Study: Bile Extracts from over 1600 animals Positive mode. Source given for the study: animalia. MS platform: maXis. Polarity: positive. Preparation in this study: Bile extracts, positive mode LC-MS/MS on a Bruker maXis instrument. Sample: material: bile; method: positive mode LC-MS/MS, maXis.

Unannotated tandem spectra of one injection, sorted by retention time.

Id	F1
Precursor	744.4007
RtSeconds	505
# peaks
184.072:6
246.184:5
466.212:100
467.216:30
468.212:37
469.216:8

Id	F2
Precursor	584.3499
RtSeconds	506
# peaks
161.094:24
175.105:11
176.103:14
177.047:14
205.039:19
206.050:6
223.050:7
231.173:55
232.177:8
246.184:87
247.187:14
294.127:8
450.218:96
451.221:24
452.218:17
510.275:100
511.281:35
512.276:31
513.277:8
524.286:12
525.292:6
526.282:7

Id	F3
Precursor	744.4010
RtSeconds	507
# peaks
246.184:5
466.212:100
467.216:29
468.212:35
469.216:7

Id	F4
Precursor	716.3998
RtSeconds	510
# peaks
184.073:7
246.183:9
450.218:100
451.221:31
452.215:36
453.222:8
464.345:4
468.226:6
684.379:46
685.383:24
686.382:24
687.387:9
714.388:19
716.391:10

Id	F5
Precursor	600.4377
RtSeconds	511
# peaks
189.129:15
190.119:9
234.184:90
235.185:13
246.184:6
311.199:100
312.201:22
365.245:10
367.203:8
367.260:69
368.264:23
376.153:5
394.152:12
450.224:8
538.285:9
597.477:10
598.446:6

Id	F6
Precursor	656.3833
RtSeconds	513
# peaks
204.057:1
219.172:6
246.184:4
338.092:2
422.222:3
432.135:3
432.205:2
438.217:8
439.222:2
440.214:3
450.216:15
451.220:5
452.214:5
452.349:2
453.220:1
544.259:24
545.262:8
546.258:8
547.259:2
628.391:2
638.374:2
656.384:100

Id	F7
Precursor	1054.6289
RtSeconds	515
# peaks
199.072:5
299.160:9
399.247:17
544.260:6
656.384:100
657.387:44
658.383:37
659.387:13

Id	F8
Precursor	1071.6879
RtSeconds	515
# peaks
269.149:85
270.153:13
547.336:100
548.338:36
549.387:21
550.391:4

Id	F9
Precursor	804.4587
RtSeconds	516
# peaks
146.979:6
184.072:50
246.183:5
526.269:100
527.274:34
528.267:32
529.272:8

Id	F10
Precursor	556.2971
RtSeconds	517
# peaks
142.076:9
176.107:13
177.045:28
178.047:5
179.043:10
204.057:6
205.041:13
206.050:5
246.183:74
247.186:13
280.169:14
290.247:28
291.249:6
346.236:6
347.238:8
352.261:21
450.218:18
451.220:10
452.213:16
553.441:5
554.339:48
556.297:100

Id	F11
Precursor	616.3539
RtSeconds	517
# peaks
163.030:3
177.045:8
179.041:2
181.041:3
204.056:7
205.040:9
206.052:3
207.039:2
222.067:2
223.052:2
246.184:28
247.186:5
264.113:2
280.169:5
352.262:13
353.262:3
450.218:4
510.276:6
528.301:3
554.283:4
556.290:3
616.353:100

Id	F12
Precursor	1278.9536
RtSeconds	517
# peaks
723.495:13
724.489:5
782.404:5
782.566:100
783.571:44
784.568:12

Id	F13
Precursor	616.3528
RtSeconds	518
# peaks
163.030:5
177.045:11
179.043:3
181.040:4
204.056:9
205.041:10
206.051:4
207.041:4
222.066:3
223.051:4
246.184:37
247.186:6
264.114:3
280.169:7
352.261:17
353.266:4
510.276:7
511.282:3
528.304:3
554.279:5
556.285:4
616.353:100

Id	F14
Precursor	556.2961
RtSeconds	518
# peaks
142.076:13
175.099:7
176.106:9
177.046:32
179.042:9
204.056:9
205.041:18
246.184:100
247.186:15
280.167:16
290.246:24
291.255:6
341.265:8
346.234:6
347.239:9
352.261:23
450.216:21
451.227:8
452.217:13
553.419:9
554.337:46
556.298:99

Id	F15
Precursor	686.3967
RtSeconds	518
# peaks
246.183:10
422.224:5
450.217:100
451.222:30
452.219:41
453.220:10
468.226:10

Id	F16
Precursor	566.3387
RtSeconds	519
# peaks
176.106:15
177.046:8
190.122:11
205.040:4
246.184:7
302.249:10
360.252:8
379.133:11
380.138:15
381.136:6
382.138:6
394.155:12
396.146:7
450.219:14
451.218:4
506.281:100
507.283:34
508.282:42
509.285:9

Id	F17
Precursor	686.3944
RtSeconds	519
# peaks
246.183:10
450.217:100
451.219:29
452.216:32
453.220:8

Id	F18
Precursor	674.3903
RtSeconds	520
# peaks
246.183:16
466.211:100
467.215:34
468.219:70
469.223:20
470.226:17

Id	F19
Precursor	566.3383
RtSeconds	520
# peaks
176.107:9
177.047:9
190.120:25
205.039:5
246.186:6
302.243:7
360.251:29
361.256:7
379.135:7
380.138:10
394.156:21
395.159:6
396.155:7
450.219:16
506.280:100
507.284:31
508.279:25
509.276:8

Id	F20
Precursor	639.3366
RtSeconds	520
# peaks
176.108:6
177.047:6
246.182:20
360.242:4
379.134:5
380.141:6
450.218:100
451.223:37
452.219:41
453.212:9
637.293:5

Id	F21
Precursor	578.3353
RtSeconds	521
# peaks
177.044:5
246.183:30
450.217:100
451.220:32
452.216:35
453.220:7

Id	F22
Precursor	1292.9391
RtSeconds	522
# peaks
184.071:4
723.441:5
723.497:13
724.502:5
782.565:100
783.472:6
783.568:39
784.578:14

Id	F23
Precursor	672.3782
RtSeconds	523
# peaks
246.184:13
429.316:4
466.211:100
467.214:29
468.211:33
469.212:7

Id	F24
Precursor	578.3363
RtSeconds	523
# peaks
177.044:5
246.183:26
450.216:100
451.220:30
452.217:32
453.220:7

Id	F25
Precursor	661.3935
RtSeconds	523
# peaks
246.183:11
450.217:5
451.221:5
452.216:19
453.217:7
657.386:5
658.385:100
659.387:62
661.397:5

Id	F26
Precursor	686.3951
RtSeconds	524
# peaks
246.183:10
450.217:100
451.221:31
452.216:34
453.220:7

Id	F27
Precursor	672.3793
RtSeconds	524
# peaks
246.183:14
429.316:13
466.212:100
467.216:30
468.213:40
469.214:9
670.400:5

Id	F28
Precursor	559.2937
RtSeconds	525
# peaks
142.075:7
176.102:5
177.045:16
179.040:10
205.041:9
246.184:56
247.185:12
269.148:21
270.156:7
280.168:16
311.215:9
341.264:100
342.270:20
352.257:10
450.218:7
451.227:7
452.214:8
556.299:24
556.433:7
557.297:27
557.411:8
559.293:71

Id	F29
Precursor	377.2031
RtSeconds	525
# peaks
141.087:23
146.947:6
146.981:18
177.031:7
203.037:10
221.055:53
277.033:7
277.106:65
278.117:12
284.293:7
317.267:5
321.139:49
322.145:6
360.220:6
377.202:100

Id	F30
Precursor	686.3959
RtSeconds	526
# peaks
246.184:7
450.217:100
451.220:31
452.218:37
453.220:8

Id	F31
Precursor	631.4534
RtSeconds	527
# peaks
246.184:10
385.291:100
386.296:24
450.217:14
451.221:6
452.214:7
628.352:10
629.361:9
631.457:22

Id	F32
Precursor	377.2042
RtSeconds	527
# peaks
111.025:4
120.964:5
137.093:3
141.087:12
146.981:24
177.027:9
203.044:11
221.055:38
222.062:5
246.190:3
277.117:46
278.120:5
321.146:26
322.118:5
322.154:6
360.241:3
374.358:4
375.293:7
375.354:5
377.204:100

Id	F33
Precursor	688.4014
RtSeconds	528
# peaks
205.042:6
246.183:25
247.187:5
443.332:11
450.216:100
451.218:33
452.216:45
453.220:13
454.225:4
510.275:18
511.276:6
512.271:5
578.222:4
659.484:5
688.410:66

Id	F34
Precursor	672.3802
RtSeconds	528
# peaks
233.188:13
238.097:4
246.183:17
422.220:5
429.316:8
438.219:15
440.213:5
446.149:8
450.218:36
451.221:13
452.218:12
453.214:4
464.199:4
466.211:55
467.213:21
468.212:23
469.216:5
558.274:48
559.279:18
560.275:22
561.273:7
670.398:100

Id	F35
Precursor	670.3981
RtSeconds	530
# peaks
233.188:20
234.188:3
246.181:10
338.093:3
422.221:6
432.208:5
438.216:17
439.220:6
440.213:6
446.150:10
447.151:3
448.144:3
450.217:42
451.221:13
452.215:15
453.218:3
466.213:14
558.274:56
559.279:23
560.272:19
561.277:4
670.399:100

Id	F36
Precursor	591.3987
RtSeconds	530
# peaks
246.183:6
313.212:29
314.216:6
341.264:10
342.264:10
399.306:6
450.215:30
451.220:9
452.214:11
501.330:100
502.334:34
503.337:5
531.341:67
532.346:23
533.348:4
589.438:5
591.399:9

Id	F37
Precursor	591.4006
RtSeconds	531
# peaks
246.185:24
247.189:5
269.147:5
313.214:26
314.218:6
341.263:35
342.267:38
343.272:8
399.304:56
400.309:15
450.217:100
451.222:27
452.217:30
453.219:9
501.332:99
502.335:30
503.335:7
531.342:61
532.348:19
588.432:10
589.435:26
591.405:9

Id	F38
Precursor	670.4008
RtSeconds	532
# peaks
205.039:5
233.189:15
234.188:10
246.188:20
311.200:5
422.227:6
432.211:5
438.213:12
446.150:6
450.216:62
451.221:15
452.216:23
453.222:5
464.231:7
466.214:39
467.220:6
468.219:7
558.276:39
559.283:19
560.268:15
668.387:8
670.401:100

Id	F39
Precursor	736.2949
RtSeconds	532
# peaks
184.072:21
246.183:5
438.218:3
450.219:5
526.271:6
527.274:4
528.268:6
530.262:3
532.260:3
622.170:8
623.175:3
624.168:12
625.172:4
626.168:3
734.296:62
736.296:100

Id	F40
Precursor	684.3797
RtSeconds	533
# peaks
177.090:3
204.055:3
205.041:3
246.184:10
247.168:25
385.289:5
438.218:11
439.219:4
440.220:3
443.335:4
450.217:32
451.222:7
452.217:8
466.214:8
480.346:7
566.341:3
572.257:29
573.256:10
574.255:10
656.385:3
666.371:3
684.381:100

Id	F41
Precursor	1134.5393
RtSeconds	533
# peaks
184.072:10
199.072:9
299.160:18
399.249:37
400.251:8
734.297:80
735.301:34
736.295:100
737.297:42
738.299:31
739.302:11
782.565:4

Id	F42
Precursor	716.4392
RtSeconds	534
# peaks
177.044:3
204.055:2
205.039:3
231.170:3
232.168:4
246.184:10
436.202:46
437.205:15
438.201:18
439.204:5
450.218:21
451.219:8
452.219:9
452.350:5
453.216:2
466.214:2
510.276:20
511.278:6
512.271:5
714.424:3
714.512:2
716.441:100

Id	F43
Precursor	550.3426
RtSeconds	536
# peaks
142.075:4
177.046:16
179.042:5
204.055:3
205.041:7
234.182:2
274.215:12
275.220:3
331.295:2
346.308:51
347.313:13
550.342:100

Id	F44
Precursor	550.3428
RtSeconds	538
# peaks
142.075:7
153.139:4
177.045:15
178.047:3
179.042:4
204.056:6
205.040:20
207.035:3
222.066:12
231.170:4
260.201:4
274.215:11
275.221:3
288.232:3
331.297:15
332.305:3
346.245:6
346.309:52
347.313:12
550.343:100

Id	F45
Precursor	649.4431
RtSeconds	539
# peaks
371.254:100
372.258:23
399.307:7
400.309:7
501.333:13
502.339:4
531.346:12
532.345:5
649.442:10

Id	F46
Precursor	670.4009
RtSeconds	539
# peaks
246.183:100
247.186:13
306.241:4
311.199:38
312.202:6
365.248:5
367.261:50
368.265:9
450.217:13
466.212:5
670.401:27

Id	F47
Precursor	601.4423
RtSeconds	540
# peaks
269.149:9
355.280:100
356.283:20
601.443:17

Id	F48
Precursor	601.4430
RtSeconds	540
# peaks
269.150:9
355.280:100
356.284:20
601.442:19

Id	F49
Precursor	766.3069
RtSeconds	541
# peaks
184.072:10
246.184:7
450.218:100
451.222:31
452.217:38
453.222:10

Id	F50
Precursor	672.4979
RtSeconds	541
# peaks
176.106:7
246.184:100
247.187:17
311.199:41
312.200:7
365.247:5
367.262:48
368.261:13
450.217:14
451.224:4
452.217:6
466.213:27
467.219:11
468.213:10
670.397:24

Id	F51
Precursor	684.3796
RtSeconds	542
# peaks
177.046:3
204.056:3
234.182:3
246.184:8
247.170:4
371.257:2
408.253:3
438.218:3
450.218:46
451.222:11
452.218:8
468.222:2
480.347:10
481.349:3
482.242:3
684.381:100

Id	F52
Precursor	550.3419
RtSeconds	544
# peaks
142.076:3
153.138:2
177.044:10
178.048:1
179.042:2
204.058:2
204.138:1
205.040:4
274.215:18
275.218:4
288.230:2
346.308:31
347.311:7
550.342:100

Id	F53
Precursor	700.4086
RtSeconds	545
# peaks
246.185:7
450.217:100
451.221:31
452.216:35
453.221:7
668.385:14
669.391:8
670.384:7
698.396:8
700.402:5

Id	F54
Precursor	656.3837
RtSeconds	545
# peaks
246.185:23
247.188:4
355.278:6
413.322:18
422.222:17
423.223:6
424.225:5
432.209:13
434.203:4
450.218:100
451.222:29
452.215:33
453.219:8
656.385:44

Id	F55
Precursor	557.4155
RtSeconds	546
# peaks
269.149:100
270.154:18
311.254:70
312.256:14
341.268:5
369.292:6
557.417:20

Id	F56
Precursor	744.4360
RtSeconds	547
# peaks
177.046:3
184.072:5
204.057:5
205.041:5
231.174:6
246.184:8
247.169:4
421.229:3
436.205:4
450.218:53
451.222:16
452.216:23
453.220:6
464.234:17
465.237:6
466.233:9
467.237:3
480.345:12
481.350:4
510.275:14
511.280:4
744.437:100

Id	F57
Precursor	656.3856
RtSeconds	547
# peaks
246.184:28
355.280:9
413.321:13
422.224:16
423.226:5
424.218:4
432.208:11
450.218:100
451.221:28
452.225:60
453.229:15
454.229:6
656.385:36

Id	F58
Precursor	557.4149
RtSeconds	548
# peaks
246.187:6
269.149:100
270.153:17
311.254:64
312.259:12
341.264:12
369.294:8
557.415:17

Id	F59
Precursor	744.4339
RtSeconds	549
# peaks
184.072:30
205.042:10
231.174:8
246.182:13
421.224:10
436.200:11
450.216:100
451.223:32
452.219:46
453.220:11
464.228:17
466.227:15
467.238:8
480.343:11
510.276:68
511.280:19
512.274:12
526.273:12
742.428:8
742.473:9
742.541:8
744.442:77

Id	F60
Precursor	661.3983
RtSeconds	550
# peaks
246.184:10
450.217:5
451.221:14
452.216:100
453.219:41
454.226:12

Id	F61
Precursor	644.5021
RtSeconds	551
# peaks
219.173:26
234.182:8
246.183:4
269.144:6
395.255:3
399.288:12
411.324:9
412.322:3
426.333:13
427.338:4
436.201:13
437.207:5
450.218:26
451.205:5
451.218:6
452.218:6
466.210:3
588.442:3
641.485:4
642.376:4
642.478:5
644.502:100

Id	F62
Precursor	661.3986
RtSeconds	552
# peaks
246.184:10
450.217:5
451.221:15
452.217:100
453.220:41
454.227:12

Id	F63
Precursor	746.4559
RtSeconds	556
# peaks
184.071:22
246.181:14
421.232:10
450.211:5
510.152:5
510.276:100
511.279:32
512.272:28
513.280:6
743.551:5
743.604:6
744.472:9
